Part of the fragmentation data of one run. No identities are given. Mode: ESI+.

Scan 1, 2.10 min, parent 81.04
54.0342 [100]
53.9978 [35]

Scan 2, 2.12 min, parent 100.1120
83.0857 [100]
55.0547 [74]
100.1125 [14]
88.8677 [14]
74.8738 [11]

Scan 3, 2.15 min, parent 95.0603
53.9978 [100]
54.0343 [80]
95.0601 [45]
68.0496 [3]
67.0294 [2]

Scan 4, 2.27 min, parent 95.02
53.9977 [100]
54.0343 [73]
68.0496 [7]

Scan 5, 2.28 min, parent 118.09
58.0655 [100]
59.0730 [60]
64.0399 [10]

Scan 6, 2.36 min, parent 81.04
54.0343 [100]
53.9978 [33]

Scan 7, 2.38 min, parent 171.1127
125.1077 [100]
171.1135 [77]
72.0446 [25]
57.0574 [11]
84.0810 [8]
108.0805 [8]
89.0707 [8]
55.0543 [8]
83.0851 [3]
126.0916 [3]
142.0865 [2]

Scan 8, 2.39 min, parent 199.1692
69.0700 [100]
111.1164 [64]
55.0547 [14]
158.1530 [9]
53.0027 [9]

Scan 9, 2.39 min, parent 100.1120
55.0543 [100]
83.0851 [88]
100.1125 [32]
58.0655 [21]
92.8804 [16]
61.8884 [14]
59.9157 [12]

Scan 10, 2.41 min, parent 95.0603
53.9977 [100]
54.0342 [72]
95.0599 [34]
68.0496 [3]

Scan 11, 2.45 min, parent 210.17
59.0494 [100]
128.9544 [22]
168.0761 [17]
117.0918 [16]
152.0071 [7]
193.1425 [4]
150.0671 [4]
139.1232 [4]

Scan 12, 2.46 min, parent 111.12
69.0700 [100]
55.0542 [37]
83.0599 [27]
53.0026 [10]

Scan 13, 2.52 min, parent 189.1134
107.0603 [100]
189.1126 [69]
66.0339 [41]
148.0865 [37]
62.9819 [10]
64.9273 [7]
106.9050 [7]
123.9648 [5]
108.9986 [4]
62.0119 [4]

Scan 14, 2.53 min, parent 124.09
124.0867 [100]
83.0599 [16]
118.1188 [4]
79.9832 [4]

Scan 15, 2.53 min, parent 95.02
53.9978 [100]
54.0343 [78]
68.0496 [4]
67.0288 [3]

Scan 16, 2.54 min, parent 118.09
58.0656 [100]
59.0730 [67]
79.9296 [12]

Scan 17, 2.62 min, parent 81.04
54.0343 [100]
53.9977 [38]
77.8731 [2]
70.9074 [2]

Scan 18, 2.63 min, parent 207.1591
89.0595 [100]
57.0701 [30]
124.0865 [19]
165.1123 [18]
133.0858 [15]
101.0964 [13]
55.0547 [12]
151.0976 [11]
148.0869 [6]
83.0607 [6]
107.0698 [4]
119.9044 [3]
66.0340 [3]

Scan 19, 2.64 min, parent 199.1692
69.0700 [100]
111.1163 [63]
55.0545 [13]
158.1548 [11]
53.0023 [8]
83.0850 [3]
104.0026 [2]

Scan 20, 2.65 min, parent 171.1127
125.1077 [100]
171.1134 [87]
72.0446 [27]
89.0710 [14]
57.0575 [13]
108.0804 [11]
55.0542 [8]
84.0802 [7]
142.0865 [3]
154.0866 [3]
83.0850 [3]
126.0916 [3]
69.0699 [2]
112.0757 [2]

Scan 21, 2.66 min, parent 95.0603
53.9978 [100]
54.0343 [80]
95.0601 [32]
68.0496 [3]
67.0288 [3]

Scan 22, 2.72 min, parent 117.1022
74.0964 [100]
72.0445 [78]
100.0756 [46]
117.1026 [35]
59.0493 [6]

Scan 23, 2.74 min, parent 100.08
55.0544 [100]
83.0852 [97]
58.0655 [12]

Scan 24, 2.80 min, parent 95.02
53.9977 [100]
54.0342 [72]
68.0496 [7]

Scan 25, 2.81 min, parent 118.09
58.0656 [100]
59.0730 [64]
96.8719 [12]
88.9401 [10]

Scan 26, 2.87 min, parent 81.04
54.0343 [100]
53.9977 [38]

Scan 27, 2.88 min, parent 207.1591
89.0595 [100]
57.0701 [35]
165.1121 [24]
124.0865 [21]
151.0959 [16]
101.0964 [15]
55.0547 [15]
133.0858 [15]
83.0600 [14]
148.0869 [7]
166.0974 [5]
83.0858 [5]
66.0340 [3]
73.0650 [3]
176.7877 [3]
53.0023 [3]

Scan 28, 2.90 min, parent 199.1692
69.0700 [100]
111.1165 [85]
55.0544 [16]
158.1548 [13]
53.0026 [9]
74.0964 [5]
83.0851 [4]
179.1407 [3]
147.9280 [2]

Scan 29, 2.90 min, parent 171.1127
125.1077 [100]
171.1134 [80]
72.0446 [24]
57.0575 [10]
89.0709 [10]
55.0543 [8]
84.0809 [6]
108.0804 [3]
83.0858 [3]
112.0757 [3]
126.0916 [3]
154.0866 [2]

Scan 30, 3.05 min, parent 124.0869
124.0865 [100]
83.0606 [18]
96.0442 [7]
80.0497 [6]
82.9308 [4]

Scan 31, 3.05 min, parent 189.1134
107.0603 [100]
189.1126 [65]
66.0339 [40]
148.0870 [39]
62.9819 [28]
64.9273 [7]
107.9537 [5]
53.9348 [4]

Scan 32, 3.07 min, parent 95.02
53.9978 [100]
54.0343 [88]
68.0496 [4]
67.0294 [3]

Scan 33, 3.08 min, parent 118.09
58.0654 [100]
59.0730 [45]
74.0824 [12]
91.0913 [10]
86.0210 [9]

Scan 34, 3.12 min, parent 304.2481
111.1164 [100]
69.0700 [83]
199.1685 [12]
55.0544 [11]
53.0027 [7]
91.0543 [4]

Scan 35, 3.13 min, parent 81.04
54.0342 [100]
53.9977 [31]

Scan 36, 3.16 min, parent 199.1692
69.0700 [100]
111.1163 [72]
55.0547 [17]
53.0023 [9]
158.1549 [9]
71.0492 [2]
57.0700 [2]
74.0964 [2]
83.0851 [2]

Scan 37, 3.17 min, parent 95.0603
53.9977 [100]
54.0343 [81]
95.0599 [32]
68.0496 [5]
67.0294 [3]

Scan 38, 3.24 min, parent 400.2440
193.1345 [100]
365.2105 [40]
313.1732 [33]
165.1391 [24]
82.0652 [13]
97.0883 [9]

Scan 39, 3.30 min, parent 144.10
144.1027 [100]
58.0655 [17]
84.0810 [15]
107.8868 [3]
90.0929 [3]

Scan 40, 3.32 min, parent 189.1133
107.0604 [100]
189.1129 [66]
148.0867 [43]
66.0341 [40]
64.9274 [7]
112.0757 [5]
61.0135 [4]

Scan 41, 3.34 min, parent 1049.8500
143.0162 [100]
89.0053 [35]
145.0108 [32]
144.0193 [21]
329.2128 [19]
115.0214 [14]
330.2169 [13]
331.2101 [9]
161.0269 [8]
91.0016 [8]
117.0173 [6]
105.0008 [5]
73.0282 [3]
510.0062 [2]
146.0151 [2]

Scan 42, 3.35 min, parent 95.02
53.9978 [100]
54.0343 [78]

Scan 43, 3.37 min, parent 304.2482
111.1164 [100]
69.0700 [74]
199.1687 [13]
55.0544 [11]
53.0023 [4]

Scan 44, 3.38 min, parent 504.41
143.0161 [100]
55.0183 [60]
89.0052 [43]
115.0211 [20]
57.0700 [4]
73.0282 [4]
105.0008 [3]
61.0108 [3]
344.2290 [3]
197.0529 [3]
200.9831 [3]
80.9285 [2]
110.1430 [2]
138.1632 [2]

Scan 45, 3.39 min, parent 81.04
54.0342 [100]
53.9977 [43]
56.0135 [2]

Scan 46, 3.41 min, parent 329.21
55.0183 [100]
98.9839 [90]
89.0053 [36]
143.0163 [31]
115.0214 [27]
191.8782 [7]
174.9933 [6]
278.7245 [5]
89.0396 [4]
106.1220 [4]

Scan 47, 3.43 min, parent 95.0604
53.9978 [100]
54.0343 [70]
95.0602 [20]
55.0171 [5]
89.0021 [5]
57.0692 [5]
71.0838 [4]
71.0872 [3]
67.0293 [2]

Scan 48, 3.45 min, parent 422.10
258.0309 [100]
286.0275 [89]
230.0374 [49]
318.0548 [41]
167.0720 [20]
139.0542 [19]
422.1003 [17]
126.0459 [12]
376.0576 [10]
166.0649 [8]
346.0840 [8]
168.0576 [5]
175.0307 [4]
152.0623 [4]
149.0160 [4]
200.0271 [4]
229.0315 [3]
161.0152 [3]
173.0145 [3]
140.0618 [3]
189.0092 [3]
312.0200 [2]
140.0492 [2]
387.4387 [2]
392.0803 [2]
371.3980 [2]
284.1335 [2]
170.0590 [2]

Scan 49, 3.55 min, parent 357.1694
119.0495 [100]
91.0543 [39]
65.0387 [11]
67.0544 [3]
83.0491 [3]
109.0644 [2]

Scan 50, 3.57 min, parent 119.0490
91.0544 [100]
65.0388 [45]
119.0498 [41]
95.0478 [5]

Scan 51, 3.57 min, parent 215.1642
113.0601 [100]
85.0651 [50]
67.0544 [26]
71.0492 [23]
72.0805 [15]
95.0495 [7]
99.0447 [5]
113.0237 [4]
101.0251 [4]
66.0498 [3]

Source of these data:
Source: Homo sapiens
Instrument: Q Exactive
Preparation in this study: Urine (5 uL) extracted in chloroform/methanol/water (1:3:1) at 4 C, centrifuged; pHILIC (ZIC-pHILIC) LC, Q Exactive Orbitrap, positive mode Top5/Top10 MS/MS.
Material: urine
Clinical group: resistant hypertension patients
Extract: chloroform/methanol/water (1:3:1)
Smoking: NonSmoker
Method: pHILIC, Q Exactive, positive mode MS/MS
Data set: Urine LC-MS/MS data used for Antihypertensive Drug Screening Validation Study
